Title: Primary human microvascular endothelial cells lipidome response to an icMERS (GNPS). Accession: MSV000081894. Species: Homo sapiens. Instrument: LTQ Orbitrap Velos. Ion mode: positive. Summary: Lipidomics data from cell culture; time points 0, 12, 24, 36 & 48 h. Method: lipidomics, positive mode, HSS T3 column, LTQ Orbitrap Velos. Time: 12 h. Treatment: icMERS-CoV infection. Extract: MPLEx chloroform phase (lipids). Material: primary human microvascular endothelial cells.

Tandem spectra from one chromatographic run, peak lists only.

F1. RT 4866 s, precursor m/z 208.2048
++++ > 50 %: 167.208, 191.227
+++ 15–50 %: 149.187, 166.138, 168.171, 190.193
++ 4–15 %: 116.157, 137.118, 146.145, 147.148

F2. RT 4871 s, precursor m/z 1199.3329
++++ > 50 %: 1181.736, 1182.502
+++ 15–50 %: 485.297, 838.907, 867.218, 1009.966, 1025.010, 1038.977, 1075.482, 1154.730, 1180.760, 1190.977
++ 4–15 %: 361.318, 670.988, 703.793, 787.288, 880.803, 1126.474, 1144.638, 1153.535, 1169.500, 1174.632

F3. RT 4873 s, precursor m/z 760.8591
++++ > 50 %: 760.860
+++ 15–50 %: 184.073
+ ≤ 4 %: 124.999, 256.299, 284.331

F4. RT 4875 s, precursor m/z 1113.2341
++++ > 50 %: 1097.246
++ 4–15 %: 1065.318, 1077.099, 1095.741
+ ≤ 4 %: 472.085, 565.011, 581.688, 656.921, 668.902, 677.961, 789.597, 873.147, 917.849, 927.614, 969.730, 970.965

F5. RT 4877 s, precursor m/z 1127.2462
++++ > 50 %: 1109.698, 1110.337
++ 4–15 %: 409.748, 465.755, 577.682, 580.550, 590.860, 635.791, 723.777, 748.687, 814.800, 815.874, 829.449, 885.877, 911.989, 972.059, 1053.862, 1091.370, 1092.401, 1099.576
+ ≤ 4 %: 1015.239, 1065.284

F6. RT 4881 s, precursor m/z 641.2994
++++ > 50 %: 624.124
+++ 15–50 %: 267.224, 340.008, 524.622
++ 4–15 %: 283.354, 622.441, 624.896
+ ≤ 4 %: 581.091, 583.269, 594.813, 606.939

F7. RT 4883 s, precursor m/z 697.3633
++++ > 50 %: 323.364, 680.204
+++ 15–50 %: 339.969, 580.706
++ 4–15 %: 311.309, 552.656, 637.375, 678.738
+ ≤ 4 %: 179.217, 394.223, 469.453, 566.695, 572.582, 589.823, 609.919, 621.383, 670.079, 674.297, 689.468

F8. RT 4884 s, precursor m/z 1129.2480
++++ > 50 %: 1112.374
+++ 15–50 %: 1091.483, 1111.431
++ 4–15 %: 309.308, 401.423, 471.494, 609.440, 622.982, 712.027, 760.532, 761.210, 800.838, 806.123, 932.343, 943.090, 1049.703, 1060.949, 1072.113, 1084.170
+ ≤ 4 %: 504.398, 871.115, 946.984

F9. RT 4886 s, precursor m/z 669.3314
++++ > 50 %: 295.335, 552.697, 652.516
+++ 15–50 %: 340.049, 651.150, 651.907
++ 4–15 %: 593.253, 611.455
+ ≤ 4 %: 181.204, 407.205, 455.425, 479.538, 538.684, 543.476, 548.435, 567.770, 613.809, 635.498, 653.344

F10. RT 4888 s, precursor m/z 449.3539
++++ > 50 %: 141.119, 142.104, 289.151, 290.155, 291.147
+++ 15–50 %: 85.106, 143.186, 307.244, 308.163, 309.227, 431.500
++ 4–15 %: 149.101, 150.053, 389.287, 390.962, 432.326
+ ≤ 4 %: 151.061, 179.172, 365.411, 370.417, 376.433, 393.091

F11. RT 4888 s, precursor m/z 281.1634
++++ > 50 %: 149.023, 150.026, 151.028
++ 4–15 %: 140.933, 204.961, 237.051, 273.202

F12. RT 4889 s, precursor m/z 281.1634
++++ > 50 %: 207.044
+++ 15–50 %: 205.062, 206.124, 263.195
++ 4–15 %: 149.039, 150.004, 151.004, 264.255
+ ≤ 4 %: 165.147, 221.161

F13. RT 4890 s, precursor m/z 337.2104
++++ > 50 %: 295.213, 319.281
+++ 15–50 %: 86.111, 157.146, 171.047, 184.161, 209.167, 224.259, 235.178, 273.177, 279.223, 291.343, 301.150
++ 4–15 %: 107.105, 111.112, 123.081, 135.048, 169.070, 245.262, 249.025, 277.938, 292.123

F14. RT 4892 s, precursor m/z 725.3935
++++ > 50 %: 608.767
+++ 15–50 %: 351.365, 364.350, 666.558, 706.798, 707.676, 708.443
++ 4–15 %: 221.095, 340.127, 365.315, 454.450, 580.708, 594.701, 662.727, 665.204, 667.510, 697.563, 717.465
+ ≤ 4 %: 361.333, 484.210, 627.585, 687.322

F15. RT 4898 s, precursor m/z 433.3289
++++ > 50 %: 127.127, 141.112, 275.124, 289.125
+++ 15–50 %: 85.118, 99.064, 149.104, 293.149, 307.279
++ 4–15 %: 321.011, 322.894, 415.440, 433.335
+ ≤ 4 %: 287.802, 346.315, 416.406

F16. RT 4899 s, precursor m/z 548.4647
++++ > 50 %: 490.426, 530.594, 531.507
+++ 15–50 %: 179.089, 412.338, 532.484, 539.384, 540.928
++ 4–15 %: 120.997, 181.060, 296.218, 311.126, 327.370, 340.300, 362.124, 385.371, 399.490, 463.266, 479.691, 486.273, 487.171, 491.327

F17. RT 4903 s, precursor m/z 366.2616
++++ > 50 %: 309.043, 322.398, 339.764, 349.416
+++ 15–50 %: 254.297, 306.289, 307.089, 325.308
++ 4–15 %: 97.093, 167.157, 173.152, 180.115, 198.247, 212.113, 238.167, 255.150, 292.252, 296.267, 308.349, 330.261, 338.396, 355.664

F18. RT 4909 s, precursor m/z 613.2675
++++ > 50 %: 596.145
+++ 15–50 %: 239.242, 340.080, 357.018
++ 4–15 %: 264.317, 355.899, 358.040, 496.577, 557.424, 594.744
+ ≤ 4 %: 354.362, 369.669, 381.335, 383.293, 390.058, 439.437, 467.511, 495.409, 528.365, 569.520, 571.399, 578.323

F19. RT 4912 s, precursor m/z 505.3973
++++ > 50 %: 487.366
+++ 15–50 %: 253.116, 401.190, 445.210, 447.357, 470.873, 488.357, 497.073
++ 4–15 %: 134.937, 179.161, 195.234, 207.120, 265.153, 267.182, 309.295, 376.768, 418.687, 431.320, 446.253, 464.095, 475.397, 491.954

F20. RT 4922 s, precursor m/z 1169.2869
++++ > 50 %: 307.104, 412.322, 1151.350, 1152.543
+++ 15–50 %: 338.838, 563.587, 678.699, 700.911, 718.647, 736.569, 800.848, 839.211, 856.031, 924.113, 1007.602, 1056.265, 1110.230, 1111.305, 1125.099, 1137.200, 1141.919, 1149.855

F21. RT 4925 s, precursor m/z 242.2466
++++ > 50 %: 182.062, 184.174
+++ 15–50 %: 183.166, 196.170
++ 4–15 %: 114.076, 129.147, 169.160, 185.085, 195.173, 200.079, 201.095, 222.196, 225.192
+ ≤ 4 %: 98.119, 107.032, 151.092, 179.113

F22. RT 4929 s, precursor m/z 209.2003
++++ > 50 %: 149.077, 167.099, 191.056
++ 4–15 %: 139.185

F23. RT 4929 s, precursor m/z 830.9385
++++ > 50 %: 830.939
+ ≤ 4 %: 184.073

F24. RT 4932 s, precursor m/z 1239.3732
++++ > 50 %: 1153.246, 1201.320, 1221.385, 1222.396
+++ 15–50 %: 267.105, 324.157, 364.434, 448.459, 479.582, 483.534, 927.519, 1049.799, 1132.448
++ 4–15 %: 300.363, 314.302, 531.854, 1179.834

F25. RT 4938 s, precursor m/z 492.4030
++++ > 50 %: 447.316, 474.513
+++ 15–50 %: 434.519, 475.314, 484.205
++ 4–15 %: 164.091, 270.309, 282.248, 320.363, 333.345, 347.039, 360.278, 364.328, 375.354, 377.933, 414.446, 431.298, 431.967, 433.138, 450.444, 455.937, 476.479

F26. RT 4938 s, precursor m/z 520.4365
++++ > 50 %: 264.267
+++ 15–50 %: 205.120, 280.263, 292.286, 293.150, 309.287, 458.351, 477.336, 502.490

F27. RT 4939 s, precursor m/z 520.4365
++++ > 50 %: 502.534
+++ 15–50 %: 503.370
++ 4–15 %: 461.200, 462.384
+ ≤ 4 %: 215.956, 321.373, 340.263, 389.460, 406.416, 423.267, 463.092, 465.071, 511.862

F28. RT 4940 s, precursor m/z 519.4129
++++ > 50 %: 501.553
+++ 15–50 %: 461.300, 502.528, 503.388
++ 4–15 %: 181.222, 185.143, 253.155, 255.293, 280.996, 331.256, 344.401, 365.315, 377.340, 379.404, 381.414, 387.297, 393.375, 443.346, 445.302, 459.380, 483.182, 493.242

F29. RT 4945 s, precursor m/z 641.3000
++++ > 50 %: 624.173
+++ 15–50 %: 340.127
++ 4–15 %: 524.830, 583.440, 622.665
+ ≤ 4 %: 504.382, 510.532, 605.296

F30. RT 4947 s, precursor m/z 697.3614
++++ > 50 %: 323.399, 680.232
+++ 15–50 %: 305.369, 340.031, 580.688
++ 4–15 %: 322.778, 638.301, 639.341, 678.960
+ ≤ 4 %: 195.187, 483.362, 550.602, 552.741, 554.258, 560.407, 566.761, 573.641, 599.882, 660.369, 681.397

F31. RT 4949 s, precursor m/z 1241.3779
++++ > 50 %: 1223.528, 1241.361
+++ 15–50 %: 259.216, 733.681, 1203.240, 1224.574
++ 4–15 %: 457.476, 520.552, 822.966, 906.707, 1049.930, 1054.585, 1082.481, 1113.945, 1182.193, 1200.114, 1202.483, 1209.319
+ ≤ 4 %: 587.545, 1194.154

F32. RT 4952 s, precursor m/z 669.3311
++++ > 50 %: 295.271, 652.404
+++ 15–50 %: 340.141, 552.807, 651.699
++ 4–15 %: 277.262, 650.681
+ ≤ 4 %: 283.256, 538.741, 622.943

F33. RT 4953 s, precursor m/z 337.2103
++++ > 50 %: 137.161, 245.115, 259.057
+++ 15–50 %: 169.947, 191.159, 215.060, 238.297, 252.226, 266.242, 277.168, 279.168, 280.352, 291.303, 309.372
++ 4–15 %: 109.147, 169.098, 198.193, 223.212, 302.152, 335.238

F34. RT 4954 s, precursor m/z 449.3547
++++ > 50 %: 141.154, 142.147, 290.164, 291.176
+++ 15–50 %: 100.122, 143.188, 289.168, 308.218, 309.287
++ 4–15 %: 149.056, 150.061, 307.336, 431.450
+ ≤ 4 %: 151.133, 168.073, 371.341, 390.136, 392.736, 432.259

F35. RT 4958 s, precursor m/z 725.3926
++++ > 50 %: 351.282, 608.690, 708.231
+++ 15–50 %: 333.338, 364.215, 365.189, 666.437
++ 4–15 %: 339.999, 361.109, 368.737, 377.837, 452.288, 521.316, 580.766, 627.630, 640.519, 661.344, 665.529, 667.366, 706.714, 709.103, 713.760

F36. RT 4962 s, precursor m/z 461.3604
++++ > 50 %: 141.116, 155.110, 289.154, 303.192
+++ 15–50 %: 85.098, 99.110, 307.267, 321.246
++ 4–15 %: 113.120, 148.986, 288.358, 301.996
+ ≤ 4 %: 167.125, 403.353, 443.526, 444.457

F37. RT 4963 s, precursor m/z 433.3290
++++ > 50 %: 85.085, 127.079, 141.102, 275.069, 289.079
+++ 15–50 %: 99.103, 148.981, 293.163, 307.109
++ 4–15 %: 321.032, 323.126, 415.295, 416.282
+ ≤ 4 %: 83.062, 375.306, 377.266, 398.320

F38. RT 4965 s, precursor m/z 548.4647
++++ > 50 %: 530.683
+++ 15–50 %: 179.125, 417.474, 488.572, 490.469, 491.267, 531.452
++ 4–15 %: 162.125, 267.222, 324.286, 345.333, 385.350, 435.755, 461.264, 463.697, 474.573, 475.413, 485.431, 504.500, 512.359, 532.533, 541.016

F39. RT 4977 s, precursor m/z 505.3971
++++ > 50 %: 447.416, 488.173, 496.749
+++ 15–50 %: 317.165, 365.252, 393.201, 417.313, 431.307, 444.682, 445.526, 470.436, 487.432
++ 4–15 %: 198.175, 316.263, 341.336, 392.240, 403.330, 429.170, 436.004, 462.003, 468.496, 489.510

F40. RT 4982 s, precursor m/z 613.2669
++++ > 50 %: 596.137
+++ 15–50 %: 239.293, 339.971
++ 4–15 %: 356.123, 357.166, 595.032
+ ≤ 4 %: 139.117, 358.032, 377.415, 384.355, 409.281, 445.309, 466.997, 501.712, 512.448, 529.229, 537.357, 554.415, 607.239

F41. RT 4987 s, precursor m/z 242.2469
++++ > 50 %: 182.042, 184.222, 242.250
+++ 15–50 %: 143.071, 183.090, 196.204
++ 4–15 %: 86.082, 197.051, 200.117, 224.271, 225.254
+ ≤ 4 %: 121.027, 126.022, 144.171, 166.944, 169.100, 185.102, 201.026, 206.112, 226.199

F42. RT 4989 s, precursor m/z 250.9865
++++ > 50 %: 241.987, 250.987
+++ 15–50 %: 223.976
+ ≤ 4 %: 167.993, 176.052

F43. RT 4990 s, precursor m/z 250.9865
++++ > 50 %: 233.218
+++ 15–50 %: 176.105, 191.068, 234.030
++ 4–15 %: 113.152, 127.128, 129.149, 145.043, 149.148, 152.087, 153.180, 175.132, 179.080, 182.192, 187.167, 195.929, 207.244, 217.883, 221.277, 223.281, 232.181
+ ≤ 4 %: 101.016

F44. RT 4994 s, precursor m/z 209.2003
++++ > 50 %: 149.019, 190.957
+++ 15–50 %: 167.020
++ 4–15 %: 139.127, 182.214

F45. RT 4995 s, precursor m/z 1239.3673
++++ > 50 %: 708.767, 1040.307, 1180.221, 1181.290, 1196.850, 1221.368, 1222.619
+++ 15–50 %: 305.114, 309.007, 595.676, 615.321, 711.721, 729.861, 913.478, 1064.298, 1087.316, 1102.696, 1122.307, 1201.696
++ 4–15 %: 575.729

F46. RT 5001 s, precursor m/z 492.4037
++++ > 50 %: 447.459
+++ 15–50 %: 474.518
++ 4–15 %: 123.053, 135.143, 209.109, 264.313, 270.283, 299.149, 336.190, 337.369, 371.334, 393.855, 403.251, 405.221, 414.169, 416.323, 434.404, 435.280, 456.089, 457.450, 475.403, 484.008

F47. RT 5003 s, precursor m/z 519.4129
++++ > 50 %: 501.502, 502.565
+++ 15–50 %: 365.405, 503.386
++ 4–15 %: 277.190, 383.443, 387.443, 390.436, 400.444, 406.309, 420.674, 423.700, 427.399, 434.471, 435.360, 443.535, 449.473, 455.514, 459.481, 461.488, 483.518, 484.138

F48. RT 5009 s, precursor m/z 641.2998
++++ > 50 %: 624.311
+++ 15–50 %: 267.206, 340.013
++ 4–15 %: 524.695, 581.554, 622.941
+ ≤ 4 %: 283.290, 395.252, 441.266, 483.321, 491.491, 494.594, 505.167, 510.780, 582.442, 583.474, 621.154

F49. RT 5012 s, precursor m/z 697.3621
++++ > 50 %: 323.262, 680.214
+++ 15–50 %: 305.324, 340.017, 580.735, 678.794
++ 4–15 %: 311.274, 552.945, 612.118, 681.411
+ ≤ 4 %: 209.176, 223.229, 298.338, 364.273, 375.124, 550.685, 561.319, 599.603, 609.825, 637.914, 640.720, 661.451

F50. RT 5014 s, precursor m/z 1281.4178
++++ > 50 %: 639.045, 1071.170, 1089.826, 1168.224, 1255.672
+++ 15–50 %: 411.289, 421.259, 606.023, 648.730, 667.738, 794.851, 870.977, 1012.733, 1013.963, 1068.918, 1113.395, 1159.292, 1197.306, 1222.048, 1238.872, 1264.468
++ 4–15 %: 1160.288

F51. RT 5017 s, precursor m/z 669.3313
++++ > 50 %: 295.321, 652.361
+++ 15–50 %: 340.038, 552.722, 651.705
++ 4–15 %: 436.184, 595.482, 650.666
+ ≤ 4 %: 181.227, 274.170, 355.345, 440.269, 473.176, 484.315, 598.503, 608.248, 609.631, 611.590, 660.531

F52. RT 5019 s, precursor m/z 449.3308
++++ > 50 %: 141.129, 142.117, 290.203, 291.193
+++ 15–50 %: 100.084, 143.147, 289.287, 308.230, 309.284, 431.421
++ 4–15 %: 149.088, 150.053, 307.260, 387.894, 391.341, 392.461, 432.959, 440.391
+ ≤ 4 %: 151.184, 165.934, 393.227, 413.383

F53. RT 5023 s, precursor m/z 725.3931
++++ > 50 %: 351.359, 608.712, 708.234
+++ 15–50 %: 666.562, 667.687
++ 4–15 %: 340.101, 341.339, 361.285, 364.320, 365.360, 556.871, 580.866, 601.883, 627.714, 653.487, 704.914, 706.441, 717.529
+ ≤ 4 %: 423.135, 551.577, 594.891, 599.620

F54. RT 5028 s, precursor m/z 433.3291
++++ > 50 %: 127.044, 141.125, 275.000, 289.113
+++ 15–50 %: 85.109, 149.018, 293.244, 307.219
++ 4–15 %: 321.021, 323.139, 415.774, 416.486
+ ≤ 4 %: 167.160, 287.936, 322.322, 373.439

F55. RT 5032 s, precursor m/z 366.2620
++++ > 50 %: 309.170, 322.378, 348.159, 349.281
+++ 15–50 %: 278.811, 331.368
++ 4–15 %: 123.166, 135.147, 163.190, 198.188, 226.219, 230.235, 245.287, 253.173, 275.231, 290.155, 296.189, 306.196, 319.687, 325.075, 335.255, 339.779

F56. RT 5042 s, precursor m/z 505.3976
++++ > 50 %: 488.318
+++ 15–50 %: 445.296, 447.237, 487.378, 496.984, 499.369
++ 4–15 %: 113.114, 179.114, 305.250, 321.197, 330.226, 385.288, 406.364, 409.259, 446.162, 448.473, 459.345, 463.184, 464.104, 475.799, 477.450, 478.520

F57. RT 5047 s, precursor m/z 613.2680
++++ > 50 %: 596.109
+++ 15–50 %: 239.257, 340.042
++ 4–15 %: 265.303, 357.111, 358.183, 554.632, 555.427, 578.096, 579.663, 594.707
+ ≤ 4 %: 236.265, 335.157, 470.447, 477.246, 483.432, 493.576, 496.562, 528.187, 537.383, 538.285, 596.715

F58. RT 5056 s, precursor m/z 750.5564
++++ > 50 %: 364.247, 390.305, 732.632
+++ 15–50 %: 387.400, 471.542, 627.761, 733.695
++ 4–15 %: 470.501, 507.545, 517.997, 553.793, 609.665, 629.899, 647.439, 654.572, 657.590, 663.516, 665.319, 666.396, 672.427, 676.888, 691.602

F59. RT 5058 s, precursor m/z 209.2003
++++ > 50 %: 149.034, 166.991, 191.149
++ 4–15 %: 182.226, 190.172

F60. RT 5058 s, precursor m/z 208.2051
++++ > 50 %: 208.205
+ ≤ 4 %: 182.191

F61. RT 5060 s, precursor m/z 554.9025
++++ > 50 %: 537.786
+++ 15–50 %: 536.732
++ 4–15 %: 469.469, 470.384, 494.332, 495.657, 538.452
+ ≤ 4 %: 298.290, 373.178, 468.379, 481.262, 511.417

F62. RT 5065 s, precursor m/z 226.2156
++++ > 50 %: 166.183, 208.242
+++ 15–50 %: 58.028, 72.085, 167.185, 169.182, 180.232, 185.035, 186.048, 209.212
++ 4–15 %: 138.149, 155.199, 168.139, 181.210
+ ≤ 4 %: 59.008, 154.107, 156.150, 182.224, 191.155, 198.143

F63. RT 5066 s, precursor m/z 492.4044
++++ > 50 %: 492.403
+++ 15–50 %: 447.496
++ 4–15 %: 124.135, 253.111, 338.417, 396.474, 424.202, 432.469, 433.322, 434.238, 435.373, 446.730, 456.463, 483.134, 483.855, 484.494
+ ≤ 4 %: 175.091, 333.173, 392.484, 425.414, 430.336, 475.493
